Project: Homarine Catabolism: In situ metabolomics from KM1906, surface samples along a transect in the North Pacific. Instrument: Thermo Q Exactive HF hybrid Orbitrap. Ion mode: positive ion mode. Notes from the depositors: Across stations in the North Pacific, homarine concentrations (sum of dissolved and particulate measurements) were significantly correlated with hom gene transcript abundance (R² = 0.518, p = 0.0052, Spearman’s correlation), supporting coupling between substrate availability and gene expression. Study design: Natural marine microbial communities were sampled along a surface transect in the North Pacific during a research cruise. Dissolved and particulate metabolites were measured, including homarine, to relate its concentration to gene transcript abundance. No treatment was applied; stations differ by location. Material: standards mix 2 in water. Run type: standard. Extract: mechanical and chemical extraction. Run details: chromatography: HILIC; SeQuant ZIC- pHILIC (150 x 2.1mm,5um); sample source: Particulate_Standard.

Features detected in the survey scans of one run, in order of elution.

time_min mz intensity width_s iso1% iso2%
7.28 84.057 3.1e4 6 - -
7.28 147.984 2.6e4 6 - -
7.30 119.992 1.3e5 22 - -
7.30 237.058 8.0e4 24 - -
7.30 206.140 3.9e4 9 - -
7.30 129.102 3.5e4 6 - -
7.30 121.966 3.1e4 30 - -
7.30 160.994 2.9e4 10 - -
7.30 420.332 2.9e4 28 - -
7.31 398.092 8.6e4 25 - -
7.31 340.268 5.3e4 19 - -
7.31 195.122 5.2e4 12 - -
7.31 136.994 4.8e4 16 - -
7.31 384.403 4.7e4 17 - -
7.31 593.238 4.2e4 11 - -
7.31 708.512 4.0e4 10 - -
7.31 115.948 3.9e4 16 - -
7.31 202.144 3.2e4 15 - -
7.31 438.379 2.9e4 8 - -
7.33 178.384 6.6e4 13 - -
7.33 179.628 6.1e4 12 - -
7.33 198.185 4.8e4 55 - -
7.33 151.097 4.5e4 16 - -
7.33 88.051 3.2e4 33 - -
7.33 134.007 3.2e4 10 - -
7.33 158.118 2.9e4 24 - -
7.34 367.208 9.0e4 21 - -
7.34 355.171 7.2e4 21 - -
7.34 322.186 6.3e4 15 - -
7.34 60.058 5.9e4 15 - -
7.34 157.170 3.6e4 16 - -
7.34 159.149 2.9e4 7 - -
7.36 352.171 1.3e5 26 - -
7.36 163.981 1.0e5 18 - -
7.36 148.958 4.4e4 16 - -
7.36 611.217 3.8e4 9 - -
7.36 341.181 3.7e4 10 - -
7.36 141.139 3.4e4 26 - -
7.36 388.106 2.5e4 15 - -
7.37 106.087 1.4e5 146 - -
